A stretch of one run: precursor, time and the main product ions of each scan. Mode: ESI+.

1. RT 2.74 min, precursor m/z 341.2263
peak_mz: 70.0733 84.0519 84.0880 86.1036 110.0787 115.0928 120.0880 126.0623 127.0936 128.0776 129.1090 130.0728 130.0935 136.0829 139.0944 143.1247 147.1197 155.0964 156.0826 167.0880 169.1405 180.0847 201.1309 215.1465 226.1627 244.1730 245.1744 341.2263
Height: 742 247 577 617 927 125 597 140 145 138 999 180 420 531 153 139 480 161 188 168 345 338 154 230 225 952 126 160

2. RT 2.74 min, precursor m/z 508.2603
peak_mz: 83.0681 86.1037 93.0516 110.0783 111.0810 138.0733 156.0840 166.0683 169.0678 181.1149 209.1104 223.1629 227.1213 228.1240 237.1059 251.1583 254.1575 340.2054 373.2069 391.2176 392.2208 401.2010 419.2129 420.2155 437.2225 438.2255 490.2504 508.2613
Height: 18 87 18 999 70 39 55 46 16 40 103 29 653 82 19 20 38 20 28 386 101 15 253 70 65 19 44 719

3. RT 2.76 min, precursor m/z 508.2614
peak_mz: 83.0682 86.1040 93.0520 110.0785 111.0812 138.0735 156.0843 166.0685 169.0681 181.1158 209.1108 223.1629 227.1216 228.1244 237.1059 251.1582 254.1583 340.2064 373.2071 391.2181 392.2210 401.2026 419.2131 420.2160 437.2234 438.2266 490.2508 508.2619
Height: 17 90 18 999 66 39 56 47 18 38 106 33 638 83 16 21 37 20 29 367 97 15 230 62 63 16 43 644

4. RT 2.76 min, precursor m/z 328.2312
peak_mz: 69.0778 70.0730 72.0888 73.0914 84.0524 84.0891 86.1040 87.1068 110.0784 114.0982 116.0778 117.0807 129.1090 141.1092 147.1209 157.1772 183.1570 185.1724 186.1753 213.1675 229.1617 244.1733
Height: 17 141 324 15 15 18 968 45 35 18 999 42 49 11 19 16 36 907 54 85 81 28

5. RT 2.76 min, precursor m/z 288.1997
peak_mz: 69.0787 70.0737 72.0886 84.0885 86.1038 87.1069 110.0782 111.0977 116.0782 118.0935 120.0892 129.1095 130.0726 130.1110 132.0891 139.0931 143.1255 144.0872 144.1282 146.0675 157.1053 159.0994 170.0669 171.1207 175.1159 188.0774 208.1514 236.1468
Height: 55 43 70 57 999 50 43 18 45 260 40 368 129 22 18 47 148 20 16 40 31 60 37 70 191 43 16 26

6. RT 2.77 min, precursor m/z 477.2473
peak_mz: 70.0731 72.0888 86.1045 102.0624 110.0784 129.1094 132.1093 150.0623 151.0702 157.1048 167.0893 168.0733 169.1054 186.1316 197.0993 197.1362 199.0792 201.1308 214.0603 214.1262 216.1057 217.0905 229.1626 230.1656 243.1416 244.1008 244.1729 249.0991
Height: 200 210 205 237 216 184 286 347 420 410 147 227 315 199 226 264 168 173 227 469 363 186 999 160 563 427 276 182

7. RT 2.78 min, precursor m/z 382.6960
peak_mz: 70.0732 84.0521 84.0886 102.0624 115.0463 120.0881 129.1096 130.0937 139.0941 147.1205 167.0893 178.0575 181.1049 183.1569 185.1000 195.0842 196.0685 213.0949 217.1415 218.1445 226.1631 244.1737 245.1371 245.1767 259.0826 264.1429 286.1841 328.1743
Height: 351 180 144 196 114 164 218 206 74 410 538 241 121 155 185 442 363 133 400 57 129 999 99 123 97 200 113 81

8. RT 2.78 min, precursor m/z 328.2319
peak_mz: 69.0784 70.0733 72.0889 84.0516 84.0885 86.1040 87.1072 110.0782 114.0996 116.0779 117.0816 120.0876 129.1096 130.0924 141.1111 147.1208 156.0840 157.1778 183.1575 185.1726 186.1760 188.0788 211.1514 213.1675 229.1629 244.1724
Height: 17 171 254 17 36 919 46 35 14 999 42 18 70 12 14 14 19 15 94 811 61 11 12 76 81 28

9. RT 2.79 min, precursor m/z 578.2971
peak_mz: 70.0732 120.0553 130.0935 148.0500 167.0892 175.1153 181.1050 185.0998 203.1104 217.1266 229.1627 230.1658 245.1037 249.1001 259.0829 267.1418 268.1384 312.2004 314.1799 332.1366 350.1472 358.1884 376.2000 377.2025 428.2240 514.2983 515.3011 578.2973
Height: 59 103 55 66 58 94 58 255 151 110 999 146 67 56 164 93 142 225 145 259 238 99 356 81 61 246 77 69

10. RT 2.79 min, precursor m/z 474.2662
peak_mz: 70.0733 72.0886 86.1041 102.0621 110.0788 127.0938 129.1096 132.1093 155.0895 169.1052 169.1411 183.1564 186.1314 197.1001 197.1366 199.0786 214.1263 215.1113 216.1062 217.0899 226.0907 226.1636 229.1634 243.1422 244.1014 244.1430 245.0860 302.1795
Height: 272 378 359 361 210 373 333 402 585 394 829 240 249 356 650 268 640 238 529 564 206 240 396 999 589 199 431 290

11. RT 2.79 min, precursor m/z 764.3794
peak_mz: 185.0995 196.0684 213.0945 217.1411 226.1629 244.1737 245.1364 245.1759 259.0833 277.0939 310.1487 314.1789 331.1696 374.1475 391.2444 475.2104 488.2977 489.3004 493.2229 521.2173 522.2206 591.2875 682.3688 700.3801 701.3828 746.3697 761.3857 764.3790
Height: 43 110 48 258 70 557 65 75 91 349 38 38 90 48 45 41 304 97 75 104 38 38 56 327 136 60 39 999

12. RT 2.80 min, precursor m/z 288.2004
peak_mz: 69.0780 72.0888 86.1041 87.1074 118.0936 119.0969 129.1097 130.1122 143.1256 157.1057 171.1208 175.1155 176.1172
Height: 58 80 999 48 257 12 295 15 65 28 47 168 10

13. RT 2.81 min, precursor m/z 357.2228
peak_mz: 70.0732 84.0521 84.0885 86.1040 101.0784 102.0625 115.0938 129.1096 130.0571 130.1122 148.0679 181.1054 181.1412 183.1566 195.1205 197.1367 198.1319 200.1834 210.1679 214.1630 226.1266 227.1285 228.1787 294.1901 311.2175 325.2333 339.2122 342.2596
Height: 181 388 327 286 76 137 412 999 252 62 340 51 161 172 54 126 303 88 162 70 720 69 161 110 54 102 81 93

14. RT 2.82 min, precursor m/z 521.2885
peak_mz: 70.0734 72.0889 84.0884 86.1038 102.0626 110.0785 129.1096 171.1202 181.1042 183.1577 197.1368 199.1156 201.1312 202.1339 211.1527 215.1472 217.1263 226.1634 229.1265 231.1064 242.1945 245.1217 246.1248 259.1007 314.1801 346.1706 358.1705 443.2237
Height: 162 150 116 96 138 104 597 76 58 72 59 95 465 64 62 97 333 59 299 110 94 999 121 163 371 80 116 153

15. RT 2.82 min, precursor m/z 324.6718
peak_mz: 70.0729 72.0887 84.0525 84.0887 86.1040 110.0787 116.0778 120.0881 127.0934 129.1098 130.0724 136.0826 138.0625 139.0947 146.0668 155.0881 156.0856 159.0994 170.0681 175.1254 183.1563 185.1727 188.0777 205.1044 229.1623 236.1470 240.1432 302.1591
Height: 865 173 235 428 671 356 884 200 161 999 474 444 374 206 189 166 159 449 154 191 898 246 480 197 165 149 144 344

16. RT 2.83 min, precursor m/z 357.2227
peak_mz: 70.0734 84.0519 84.0885 86.1042 101.0782 102.0624 115.0943 129.0739 129.1097 130.0574 130.1128 148.0681 181.1411 183.1569 195.1208 197.1366 198.1320 200.1839 210.1682 214.1622 226.1269 227.1290 228.1790 294.1903 297.2375 325.2328 339.2122 342.2592
Height: 189 389 367 321 88 140 419 58 999 272 76 312 168 180 56 125 285 87 172 63 661 65 157 116 55 81 65 87

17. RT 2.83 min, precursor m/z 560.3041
peak_mz: 70.0733 86.1040 140.0779 159.0842 168.0730 183.1571 185.0995 199.1157 203.1104 204.1134 211.1521 217.1262 218.1293 219.1314 231.1056 232.1085 330.2115 331.2140 344.1907
Height: 51 47 23 10 19 11 27 31 340 35 16 999 118 11 510 62 58 11 40

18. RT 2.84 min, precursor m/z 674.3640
peak_mz: 70.0733 130.0574 143.1253 147.0839 171.1205 217.1265 227.1107 233.1364 234.1398 244.1373 245.1403 246.1426 261.1317 262.1346 268.1740 269.1769 403.2422 407.2021 408.2065 431.2381 504.2562 505.2595 506.2609 674.3631
Height: 27 13 27 99 27 16 33 128 20 999 134 13 83 15 58 10 11 53 14 14 218 69 11 24

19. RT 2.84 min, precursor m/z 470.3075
peak_mz: 70.0733 86.1040 127.0939 129.1095 130.0574 147.0841 148.0873 155.0891 169.1411 171.1211 183.1569 184.1602 197.1364 205.1255 211.1522 212.1546 226.1628 254.1591 260.1688 261.1714 268.1742 302.1798 324.2368 339.2487 357.2225 358.2259 359.2026 470.3076
Height: 214 172 94 47 152 586 40 281 429 39 999 136 138 39 661 106 110 87 316 42 76 154 59 82 480 116 64 225

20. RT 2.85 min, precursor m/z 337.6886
peak_mz: 70.0733 72.0888 84.0519 84.0884 86.1040 101.0786 110.0790 115.0937 120.0880 129.1094 130.0572 130.0936 136.0831 137.0871 143.1255 144.1288 147.0841 147.1211 148.0874 155.0893 171.1205 197.1369 227.1108 233.1368 234.1389 244.1373 245.1404 261.1316
Height: 564 300 125 84 38 38 184 72 63 85 543 40 540 34 883 56 841 39 55 35 124 37 300 625 86 999 96 177

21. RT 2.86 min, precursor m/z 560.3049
peak_mz: 70.0733 86.1041 102.0624 140.0782 158.0893 159.0847 168.0738 183.1571 185.0997 187.0799 199.1158 203.1108 204.1137 211.1524 215.1467 217.1266 218.1297 219.1319 231.1060 232.1090 330.2119 344.1921
Height: 64 56 11 29 10 13 26 17 32 10 27 399 37 18 12 999 118 12 514 61 49 34

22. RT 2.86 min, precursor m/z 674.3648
peak_mz: 70.0735 130.0574 143.1256 147.0842 171.1207 227.1111 233.1369 234.1405 244.1378 245.1407 246.1426 261.1322 262.1350 268.1746 269.1771 403.2446 407.2032 408.2063 431.2392 504.2573 505.2602 506.2632 674.3653
Height: 25 13 24 95 26 33 130 21 999 131 13 86 14 63 10 11 56 14 14 244 76 12 30

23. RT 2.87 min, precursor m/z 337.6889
peak_mz: 70.0733 72.0890 84.0525 84.0881 101.0782 110.0790 115.0941 119.0566 120.0880 129.1098 130.0576 131.0604 136.0833 137.0867 143.1256 144.1285 147.0843 148.0873 169.1422 171.1207 197.1374 227.1108 228.1144 233.1371 234.1400 244.1378 245.1407 261.1320
Height: 545 281 84 27 28 49 52 34 29 43 549 28 486 41 844 70 832 43 31 125 28 286 31 629 78 999 96 175

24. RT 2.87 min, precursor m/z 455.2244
peak_mz: 70.0734 84.0521 86.1037 102.0626 110.0786 118.0936 129.0727 129.1101 155.0999 167.0895 169.1414 181.1062 183.1213 183.1569 195.0844 197.1372 213.0952 215.1475 216.1506 226.1263 229.1255 241.0912 266.1335 292.1376 305.1445 323.1558 408.2455 436.2414
Height: 163 70 36 43 69 19 25 25 37 85 90 23 21 38 71 19 71 999 134 33 20 46 53 31 25 52 36 82

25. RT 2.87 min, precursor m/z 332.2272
peak_mz: 69.0786 70.0732 72.0892 74.0682 86.1043 87.1077 101.0787 110.0792 118.0938 125.1145 128.1149 129.1102 136.0821 142.1304 143.1333 152.1149 155.1259 169.1411 173.1365 174.1388 183.1204 187.1520 197.1369 201.1319 215.1471 219.1423 220.1452 229.1260
Height: 37 29 52 198 999 42 30 31 274 49 27 48 39 322 31 78 98 36 376 29 56 433 37 188 102 768 49 44

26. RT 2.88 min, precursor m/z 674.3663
peak_mz: 70.0735 130.0574 136.0836 143.1257 147.0843 171.1209 227.1113 233.1372 234.1405 244.1382 245.1409 246.1425 261.1324 262.1354 268.1748 269.1778 403.2454 407.2034 408.2065 431.2399 504.2581 505.2613 506.2633 674.3665
Height: 36 16 11 30 118 31 36 152 24 999 142 13 90 16 64 11 11 61 15 15 244 76 11 29

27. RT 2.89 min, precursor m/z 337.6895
peak_mz: 70.0737 71.0768 72.0892 84.0522 100.0840 101.0786 107.0571 115.0944 119.0575 130.0580 131.0602 136.0836 137.0867 143.1260 144.1292 147.0845 148.0868 171.1210 197.1375 198.1338 227.1115 228.1141 233.1376 234.1402 244.1384 245.1413 261.1328 268.1742
Height: 521 24 296 118 21 36 23 55 31 559 31 510 42 912 67 826 50 111 23 26 278 26 606 78 999 104 142 27

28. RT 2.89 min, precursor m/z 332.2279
peak_mz: 69.0780 72.0893 74.0685 84.0527 84.0892 86.1044 87.1073 110.0797 118.0936 125.1148 129.1101 136.0829 142.1306 143.1316 152.1153 155.1261 169.1417 173.1371 183.1207 185.1730 187.1525 188.1550 197.1358 201.1318 215.1476 219.1425 220.1464 229.1264
Height: 26 88 200 33 32 999 35 57 222 31 61 40 246 27 70 84 35 329 49 51 353 34 36 161 95 675 44 27

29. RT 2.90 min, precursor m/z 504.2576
peak_mz: 70.0733 84.0524 86.1045 102.0633 104.0604 110.0788 129.1102 130.0580 136.0842 147.0840 148.0679 173.1368 186.1328 188.0833 197.1369 201.1319 215.1477 227.1205 229.1642 233.1050 233.1369 241.0905 244.1382 245.1234 247.1387 259.1025 261.0995 391.2205
Height: 198 169 280 236 194 591 241 245 130 380 198 119 112 179 304 219 180 295 162 282 230 120 999 281 165 130 139 166

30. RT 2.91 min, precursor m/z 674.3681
peak_mz: 70.0737 130.0582 143.1263 147.0849 171.1214 227.1122 233.1378 234.1415 244.1389 245.1416 246.1437 261.1332 262.1365 268.1757 403.2462 407.2048 408.2080 431.2412 504.2596 505.2620 506.2645 674.3682
Height: 28 14 27 103 29 35 134 22 999 135 12 85 15 61 10 54 14 12 217 66 10 25

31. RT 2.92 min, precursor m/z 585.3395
peak_mz: 70.0737 86.1045 101.0789 115.0947 131.1261 148.0688 169.1423 197.1375 198.1334 199.1169 214.1643 225.1326 226.1281 227.1127 229.1274 242.1593 247.1387 325.1981 339.2141 344.1930 345.1959 371.2039 389.2151 438.2840 469.2435 486.2694 487.2726 585.3401
Height: 117 107 99 67 173 123 157 252 169 268 115 88 702 460 195 190 103 227 225 999 195 120 80 112 106 498 142 503

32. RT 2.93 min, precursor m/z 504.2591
peak_mz: 70.0739 84.0521 86.1044 102.0627 104.0611 110.0791 129.1107 130.0574 132.1103 147.0855 148.0688 185.1006 188.0831 197.1374 201.1330 215.1480 217.0905 217.1325 227.1212 233.1048 241.0915 244.1393 245.0883 247.1382 259.1027 261.1002 376.1297 391.2216
Height: 325 241 639 427 614 900 414 257 295 193 237 184 579 500 407 381 180 187 417 999 183 422 241 371 231 369 234 207

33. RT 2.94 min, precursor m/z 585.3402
peak_mz: 70.0738 86.1049 101.0791 131.1263 148.0691 169.1424 197.1376 198.1338 199.1171 208.1074 214.1645 225.1330 226.1283 227.1125 228.1156 229.1279 242.1598 247.1389 325.1983 326.1865 339.2141 344.1933 345.1963 371.2046 438.2846 486.2703 487.2735 585.3409
Height: 87 112 56 177 63 84 129 85 280 52 72 79 353 469 61 202 175 107 107 50 108 999 195 54 55 237 66 223

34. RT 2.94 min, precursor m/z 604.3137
peak_mz: 70.0738 116.0787 136.0840 169.1422 197.1376 198.1405 201.1325 227.1121 228.1153 229.1274 233.1381 234.1414 245.1230 261.1335 262.1365 326.1823 327.1851 342.1927 344.1934 360.2036 361.2067 441.2477 442.2513 461.2531 462.2563 489.2485 490.2520 604.3144
Height: 123 161 477 488 555 67 65 745 95 137 639 107 166 999 182 905 177 102 63 456 109 359 91 184 57 903 269 849

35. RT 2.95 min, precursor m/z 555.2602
peak_mz: 70.0738 120.0890 121.0925 136.0841 137.0875 147.0849 148.0691 169.1418 183.1582 197.1378 211.1532 227.1121 244.1390 245.1232 246.1262 247.1283 283.1548 284.1582 310.2226 311.1501 408.1893 553.3502
Height: 76 175 16 242 24 49 25 10 40 11 72 32 271 999 134 13 132 29 12 19 24 40

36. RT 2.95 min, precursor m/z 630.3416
peak_mz: 70.0742 120.0886 129.1104 130.0581 147.0849 155.0899 186.1323 215.1484 216.1521 217.1309 227.1121 240.1437 244.1390 245.1406 272.1709 284.1345 302.1450 337.1974 359.2195 369.2035 385.2571 386.2603 387.2150 391.2098 415.2312 416.2357 484.2686 630.3417
Height: 36 29 57 27 158 48 31 232 32 29 66 84 999 158 90 79 36 27 26 65 102 25 83 106 186 37 37 289

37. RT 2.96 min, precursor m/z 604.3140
peak_mz: 70.0737 116.0787 136.0840 169.1423 170.1452 197.1375 198.1404 201.1324 227.1121 228.1152 229.1273 233.1380 234.1410 245.1229 261.1333 262.1364 326.1822 327.1849 342.1924 344.1931 360.2035 361.2068 441.2475 442.2503 461.2527 489.2485 490.2511 604.3141
Height: 155 181 505 538 58 568 70 64 759 94 139 645 105 150 999 181 900 167 107 61 414 105 325 82 180 826 243 737

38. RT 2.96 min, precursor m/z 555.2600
peak_mz: 70.0738 120.0889 121.0923 136.0841 137.0871 147.0848 148.0691 183.1581 211.1536 227.1121 244.1392 245.1231 246.1261 247.1275 283.1547 284.1581 311.1501 408.1896 553.3505
Height: 74 172 18 245 26 21 24 18 28 23 108 999 140 13 140 29 18 26 13

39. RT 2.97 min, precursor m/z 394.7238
peak_mz: 70.0738 84.0527 86.1048 102.0630 110.0799 112.0952 120.0888 129.1104 130.0582 132.1106 157.1167 197.1376 199.1171 209.1500 215.1483 227.1128 229.1644 237.1452 241.1393 243.1441 244.1404 258.1661 269.1346 286.1613 332.2181 350.2318 371.2527 372.2553
Height: 439 498 700 395 343 327 182 189 143 367 227 374 274 310 143 303 331 147 999 328 161 549 394 867 179 144 852 233

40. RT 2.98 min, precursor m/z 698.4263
peak_mz: 70.0738 143.1263 171.1216 183.1581 184.1614 199.1174 211.1535 212.1572 215.1480 217.1278 218.1310 244.1406 268.1755 294.1917 300.1656 312.2029 313.2059 318.1774 319.1803 365.2297 381.2621 383.2409 482.3117 483.3143 510.3073 528.3179 529.3217 698.4274
Height: 73 64 90 333 43 88 479 61 104 664 71 55 230 166 52 999 187 436 69 51 69 159 262 72 67 551 170 58

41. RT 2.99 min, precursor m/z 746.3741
peak_mz: 70.0738 129.1106 147.1213 167.0901 195.0856 217.1430 218.1460 226.1646 244.1754 245.1384 245.1785 259.0849 292.1397 315.1779 328.1437 356.1388 391.2466 411.2150 475.2147 476.2180 488.3011 489.3040 503.2098 682.3744 683.3774 684.3801 743.4211 746.3744
Height: 51 36 55 29 33 389 56 108 673 53 88 135 57 31 53 77 39 48 91 26 141 41 40 539 231 54 35 999

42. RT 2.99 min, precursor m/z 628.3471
peak_mz: 70.0737 102.0634 127.0949 132.1097 141.1111 155.0906 159.0849 169.1063 186.1329 187.0803 187.1355 197.1377 214.1283 243.1441 244.1404 244.1752 256.1393 261.1551 284.1347 285.1376 300.1652 302.1469 318.1774 369.2249 397.2212 415.2320 416.2352 417.2367
Height: 43 17 48 25 27 207 20 34 205 76 21 42 55 137 76 17 68 52 438 69 22 64 67 30 50 999 248 29

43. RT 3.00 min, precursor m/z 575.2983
peak_mz: 70.0737 86.1044 120.0889 127.0950 132.1105 136.0841 175.0989 183.1579 201.1331 203.0943 211.1538 217.0919 217.1431 218.1459 226.1286 229.1645 234.1186 244.1390 245.0876 245.1384 247.1392 316.1978 331.1729 332.1401 332.1748 428.2274 429.2301 575.2988
Height: 218 89 340 472 163 141 687 348 89 373 220 187 619 108 249 122 117 115 140 428 150 166 574 95 93 999 242 308

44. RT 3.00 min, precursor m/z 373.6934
peak_mz: 70.0739 84.0528 84.0890 94.0734 102.0630 104.0610 120.0890 122.0683 129.1106 130.0946 139.0951 140.0793 147.1214 167.0905 168.0928 185.1012 186.1043 188.0831 195.0857 209.1377 217.1431 218.1460 226.1646 227.1505 233.1054 244.1757 245.1387 245.1788
Height: 249 99 100 40 96 132 162 119 189 203 43 106 434 944 67 448 37 38 35 28 351 42 135 28 175 999 96 112

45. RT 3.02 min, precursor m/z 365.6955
peak_mz: 70.0738 72.0898 84.0899 86.1049 104.0604 110.0802 120.0894 122.0692 129.1110 130.0946 136.0837 139.0969 147.1224 155.0914 156.0856 167.0901 168.0932 173.1366 183.1585 195.0860 215.0930 217.1431 226.1638 235.1290 244.1758 245.1364 245.1784 294.1777
Height: 432 48 139 107 88 303 187 85 305 164 97 81 331 60 64 999 67 87 59 48 51 263 130 51 644 111 101 96

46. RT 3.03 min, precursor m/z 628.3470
peak_mz: 70.0737 86.1050 127.0948 132.1103 141.1110 155.0904 169.1065 186.1329 187.0807 197.1381 201.1326 214.1281 215.1492 243.1440 244.1410 244.1747 256.1392 261.1555 284.1351 285.1384 302.1461 318.1774 356.2303 369.2239 397.2223 415.2322 416.2351 417.2360
Height: 55 28 49 28 29 212 39 211 88 60 26 52 67 219 107 29 70 53 464 79 66 64 25 35 56 999 243 31

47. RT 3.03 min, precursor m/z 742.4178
peak_mz: 169.1427 197.1384 213.1696 217.1434 226.1288 244.1757 247.1394 284.1352 310.2237 331.1728 332.1762 355.2094 369.2259 383.2057 384.2090 397.2210 398.2234 468.2958 488.3008 496.2914 497.2941 527.2989 595.3617 643.3480 644.3505 682.3745 739.4547 742.4191
Height: 207 192 121 127 174 311 76 469 119 699 145 94 138 497 96 355 76 214 81 510 144 201 164 224 76 135 85 999

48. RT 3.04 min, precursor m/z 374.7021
peak_mz: 70.0740 84.0530 84.0893 94.0736 102.0635 104.0614 120.0893 122.0686 129.1109 130.0950 139.0956 140.0795 147.1218 148.1250 167.0909 168.0937 185.1017 186.1050 188.0839 195.0862 215.0948 217.1438 218.1473 226.1653 233.1061 244.1763 245.1395 245.1791
Height: 270 117 100 38 97 144 164 114 203 221 39 105 448 37 981 90 471 42 39 28 30 349 55 139 186 999 104 129

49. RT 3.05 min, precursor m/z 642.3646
peak_mz: 70.0740 115.0952 118.0948 143.1269 198.1336 226.1290 227.1317 229.1288 241.0927 244.1404 258.1193 327.1781 355.1742 356.1765 357.1895 358.1788 373.1853 375.2004 396.2383 454.2448 455.2292 456.2315 472.2558 473.2585 474.2610 497.2875 525.2834 642.3656
Height: 73 105 53 60 199 779 106 43 33 42 64 29 378 76 125 42 34 92 24 47 151 42 999 260 40 27 64 44

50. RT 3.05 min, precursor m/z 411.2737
peak_mz: 70.0741 86.1048 98.1051 102.0637 110.0794 112.1207 113.0795 127.0953 129.1106 141.1474 153.1114 154.1145 155.0921 169.1431 170.1460 181.1068 182.1110 183.1576 197.1384 198.1412 199.1173 215.1491 216.1525 244.1760 255.1451 298.1877 299.1905 411.2744
Height: 159 36 87 19 34 137 39 23 23 142 999 102 21 575 64 291 31 19 389 55 36 841 106 30 20 449 89 30

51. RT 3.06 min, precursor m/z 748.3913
peak_mz: 70.0736 217.1437 226.1293 226.1649 233.1052 244.1425 244.1761 245.1388 245.1790 261.1009 284.1358 341.1944 355.1743 358.1569 369.2260 397.2224 472.2560 473.2589 488.3020 489.3054 496.2925 642.3675 643.3503 644.3540 682.3766 683.3792 746.3759 748.3922
Height: 75 283 243 105 104 146 999 139 114 191 244 101 133 103 76 193 526 112 350 112 110 108 360 101 161 77 320 760

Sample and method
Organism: Staphylococcus aureus
Mass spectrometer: maXis
Preparation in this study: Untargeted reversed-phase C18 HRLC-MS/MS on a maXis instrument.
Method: RP-C18 untargeted LC-MS/MS, maXis
Medium: RPMI
Study: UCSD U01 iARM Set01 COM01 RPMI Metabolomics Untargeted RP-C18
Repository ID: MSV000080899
